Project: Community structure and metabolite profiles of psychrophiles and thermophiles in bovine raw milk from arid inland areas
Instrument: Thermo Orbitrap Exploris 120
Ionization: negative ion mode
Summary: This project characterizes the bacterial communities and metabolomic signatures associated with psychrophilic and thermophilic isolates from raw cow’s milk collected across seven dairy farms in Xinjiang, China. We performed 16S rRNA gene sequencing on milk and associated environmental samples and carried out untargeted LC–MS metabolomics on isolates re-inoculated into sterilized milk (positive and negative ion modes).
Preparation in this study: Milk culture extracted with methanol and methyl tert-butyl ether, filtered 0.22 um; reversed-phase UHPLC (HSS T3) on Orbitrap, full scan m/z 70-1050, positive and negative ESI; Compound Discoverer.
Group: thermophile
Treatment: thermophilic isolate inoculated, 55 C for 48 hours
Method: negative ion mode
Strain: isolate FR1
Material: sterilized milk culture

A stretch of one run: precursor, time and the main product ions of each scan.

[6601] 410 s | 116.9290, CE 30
mz_values = np.array([116.929,99.926])
intensity_values = np.array([100,2])

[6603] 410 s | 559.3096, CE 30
mz_values = np.array([391.235,225.187,227.203,226.189,331.747,117.947,345.959])
intensity_values = np.array([100,56,28,20,17,16,15])

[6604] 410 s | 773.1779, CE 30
mz_values = np.array([281.250,283.265,196.896,282.253,116.929,178.885,309.281,640.998,152.997,168.044,267.234])
intensity_values = np.array([100,17,11,8,7,6,6,6,5,4,3])

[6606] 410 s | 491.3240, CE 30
mz_values = np.array([491.321,433.265,96.961,434.267])
intensity_values = np.array([100,60,17,7])

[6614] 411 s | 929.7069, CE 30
mz_values = np.array([116.929,99.926,117.929])
intensity_values = np.array([100,6,5])

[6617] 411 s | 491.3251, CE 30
mz_values = np.array([433.265,491.321,96.960,434.267])
intensity_values = np.array([100,94,16,12])

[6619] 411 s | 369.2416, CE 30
mz_values = np.array([323.332,168.991,323.155,65.006,231.025,191.059])
intensity_values = np.array([100,67,54,43,39,38])

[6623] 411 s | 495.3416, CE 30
mz_values = np.array([495.340,54.928,96.961,55.039,436.267])
intensity_values = np.array([100,4,3,2,1])

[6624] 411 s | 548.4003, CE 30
mz_values = np.array([548.402,487.384,60.935,505.395,241.218,152.997,488.388,269.250,512.174,281.251,96.960,60.009,255.234])
intensity_values = np.array([100,21,4,4,3,3,3,2,1,1,1,1,1])

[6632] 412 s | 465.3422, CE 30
mz_values = np.array([465.343,407.231,96.961,255.235,225.104,178.009])
intensity_values = np.array([100,1,1,1,1,1])

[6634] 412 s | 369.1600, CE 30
mz_values = np.array([323.334,323.148,324.339,210.024,138.836,209.766])
intensity_values = np.array([100,52,48,45,45,39])

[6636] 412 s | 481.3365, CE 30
mz_values = np.array([481.338,391.235,392.237,100.934,465.255,463.279,409.309,96.960])
intensity_values = np.array([100,35,4,2,1,1,1,1])

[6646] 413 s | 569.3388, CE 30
mz_values = np.array([391.235,392.238,523.333,505.323])
intensity_values = np.array([100,13,5,3])

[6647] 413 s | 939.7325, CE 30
mz_values = np.array([116.929,299.201,279.234,455.508,585.682,281.248,105.991,552.891,893.638,228.997])
intensity_values = np.array([100,23,22,16,15,15,14,14,14,13])

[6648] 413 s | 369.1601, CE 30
mz_values = np.array([323.334,351.296,295.882,231.867,209.066])
intensity_values = np.array([100,61,53,52,51])

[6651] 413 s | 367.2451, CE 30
mz_values = np.array([349.171,299.204,298.122,349.276])
intensity_values = np.array([100,93,50,34])

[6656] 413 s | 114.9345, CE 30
mz_values = np.array([114.935,97.932,71.014])
intensity_values = np.array([100,2,1])

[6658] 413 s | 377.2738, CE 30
mz_values = np.array([295.099,310.123,51.046,311.126,250.230,74.035,73.903])
intensity_values = np.array([100,46,25,23,21,19,18])

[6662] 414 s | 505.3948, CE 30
mz_values = np.array([505.396,96.960,56.156,459.330])
intensity_values = np.array([100,6,4,1])

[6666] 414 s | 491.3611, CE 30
mz_values = np.array([433.265,434.267])
intensity_values = np.array([100,14])

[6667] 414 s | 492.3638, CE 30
mz_values = np.array([434.267,433.264,96.960,435.265])
intensity_values = np.array([100,61,40,17])

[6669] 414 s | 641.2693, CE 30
mz_values = np.array([116.929,463.275,505.323,508.325,506.328,464.279,594.549,425.197,471.214,579.348,470.218,117.930])
intensity_values = np.array([100,76,67,12,11,10,8,7,7,6,5,4])

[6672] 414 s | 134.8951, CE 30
mz_values = np.array([134.895,134.868,134.048])
intensity_values = np.array([100,5,1])

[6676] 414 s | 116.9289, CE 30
mz_values = np.array([116.929,99.926])
intensity_values = np.array([100,2])

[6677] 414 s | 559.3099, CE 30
mz_values = np.array([391.235,227.203,401.907,302.976,421.140,186.819,171.218])
intensity_values = np.array([100,32,18,17,17,17,16])

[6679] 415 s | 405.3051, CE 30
mz_values = np.array([405.306,96.960,269.035,226.987,57.975])
intensity_values = np.array([100,4,3,2,1])

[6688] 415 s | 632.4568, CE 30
mz_values = np.array([632.459,299.202,462.100,586.301,300.207,463.100,425.199,283.227,255.233,299.260,461.098,464.098,587.296,241.219,428.408,148.903,348.219,116.929])
intensity_values = np.array([100,8,4,4,3,2,2,2,1,1,1,1,1,1,1,1,1,1])

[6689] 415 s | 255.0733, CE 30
mz_values = np.array([128.982,145.997])
intensity_values = np.array([100,79])

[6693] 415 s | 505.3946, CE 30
mz_values = np.array([96.960,461.099,98.956,462.101])
intensity_values = np.array([100,38,19,11])

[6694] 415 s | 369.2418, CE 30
mz_values = np.array([168.990,323.335,323.155,205.071])
intensity_values = np.array([100,85,65,42])

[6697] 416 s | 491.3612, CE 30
mz_values = np.array([435.264,434.267,96.961,433.263,436.264,340.858,432.671])
intensity_values = np.array([100,96,32,12,11,4,4])

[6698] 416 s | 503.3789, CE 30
mz_values = np.array([503.379,55.932,96.960])
intensity_values = np.array([100,4,3])

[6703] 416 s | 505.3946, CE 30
mz_values = np.array([98.956,96.961,462.102,463.097,116.930,333.333,54.001,139.037])
intensity_values = np.array([100,94,75,38,25,23,22,22])

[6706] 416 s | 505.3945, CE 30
mz_values = np.array([96.960,461.099,98.956,462.099,304.930,297.232,352.135,61.082,101.126])
intensity_values = np.array([100,50,22,10,6,5,5,5,5])

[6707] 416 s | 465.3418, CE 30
mz_values = np.array([465.343,419.054,61.988,255.236,91.008,338.840,237.295,112.087,252.192])
intensity_values = np.array([100,1,1,1,1,1,1,1,1])

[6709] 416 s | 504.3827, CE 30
mz_values = np.array([504.382,96.960,56.044,55.932,459.323,208.210])
intensity_values = np.array([100,30,4,2,1,1])

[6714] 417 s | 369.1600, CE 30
mz_values = np.array([323.334,323.155,316.299,223.027,351.285,102.867,78.016,164.998])
intensity_values = np.array([100,50,45,41,41,40,40,36])

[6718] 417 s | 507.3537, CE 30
mz_values = np.array([96.961,461.099])
intensity_values = np.array([100,68])

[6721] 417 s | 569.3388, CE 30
mz_values = np.array([391.235,392.238,523.333,505.323])
intensity_values = np.array([100,13,5,3])

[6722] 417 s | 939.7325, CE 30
mz_values = np.array([116.929,117.929,267.252,331.016,100.900,283.270])
intensity_values = np.array([100,14,13,12,12,11])

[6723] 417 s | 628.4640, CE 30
mz_values = np.array([628.463,583.300,461.099,96.960,297.244,575.187,582.547,583.420])
intensity_values = np.array([100,53,26,9,3,3,2,2])

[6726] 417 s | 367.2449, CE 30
mz_values = np.array([298.123,323.295,61.989,131.907,274.031,292.324,112.006,294.162])
intensity_values = np.array([100,52,39,38,37,36,36,35])

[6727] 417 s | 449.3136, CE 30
mz_values = np.array([271.034,391.218,178.781,286.229,310.941,110.109])
intensity_values = np.array([100,100,44,40,38,34])

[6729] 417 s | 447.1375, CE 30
mz_values = np.array([269.035,270.036,55.954,339.804])
intensity_values = np.array([100,6,4,4])

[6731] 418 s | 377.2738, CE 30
mz_values = np.array([272.766])
intensity_values = np.array([100])

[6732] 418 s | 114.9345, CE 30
mz_values = np.array([114.935,97.932])
intensity_values = np.array([100,2])

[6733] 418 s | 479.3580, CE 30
mz_values = np.array([479.358,388.970,346.921])
intensity_values = np.array([100,1,1])

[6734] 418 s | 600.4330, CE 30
mz_values = np.array([600.432,294.245,80.965,511.170,348.224,116.929,79.958,554.518,396.194,404.211,269.212,518.457,397.202])
intensity_values = np.array([100,4,2,1,1,1,1,1,1,1,1,1,1])

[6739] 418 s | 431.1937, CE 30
mz_values = np.array([431.195,178.911,413.184,162.916,177.904,160.902,341.079,174.163,161.910,205.935,84.990])
intensity_values = np.array([100,25,14,13,9,3,3,3,2,2,2])

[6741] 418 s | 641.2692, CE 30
mz_values = np.array([116.929,463.275,505.323,506.324,425.197,508.324,471.213,464.277,117.929,470.215,507.322,594.546])
intensity_values = np.array([100,58,49,8,7,6,6,6,4,4,4,3])

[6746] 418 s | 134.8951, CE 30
mz_values = np.array([134.895,134.866,134.917,134.048,134.922,134.940])
intensity_values = np.array([100,5,1,1,1,1])

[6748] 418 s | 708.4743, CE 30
mz_values = np.array([708.476,241.218,255.233,242.222,152.996,256.237,388.969,541.253,583.299,279.233,512.168,389.970,116.929,78.959,281.250,269.249,96.960])
intensity_values = np.array([100,15,6,3,2,2,2,1,1,1,1,1,1,1,1,1,1])

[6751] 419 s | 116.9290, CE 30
mz_values = np.array([116.929,99.926])
intensity_values = np.array([100,2])

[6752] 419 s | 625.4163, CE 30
mz_values = np.array([625.416,567.249])
intensity_values = np.array([100,1])

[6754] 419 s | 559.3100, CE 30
mz_values = np.array([391.236,559.308,227.203,80.966,149.832,100.935])
intensity_values = np.array([100,41,38,22,16,15])

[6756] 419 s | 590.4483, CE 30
mz_values = np.array([590.447,589.442,590.200,590.695,590.644,590.249])
intensity_values = np.array([100,1,1,1,1,1])

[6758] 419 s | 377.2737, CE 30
mz_values = np.array([295.098,310.122,219.237,324.877,137.095,73.040,228.047])
intensity_values = np.array([100,77,37,36,34,33,32])

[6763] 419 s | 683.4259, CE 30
mz_values = np.array([505.322,506.323])
intensity_values = np.array([100,13])

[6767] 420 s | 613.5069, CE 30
mz_values = np.array([409.203,381.208,281.250,390.967,410.207,348.918,463.008,388.967,568.533,273.077,477.264,346.921,382.216,215.896,108.024])
intensity_values = np.array([100,42,21,16,14,12,9,8,8,6,6,6,6,6,5])

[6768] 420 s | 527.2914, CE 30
mz_values = np.array([391.235,392.238,116.929,394.240,481.288,465.259,463.278])
intensity_values = np.array([100,14,12,6,6,4,3])
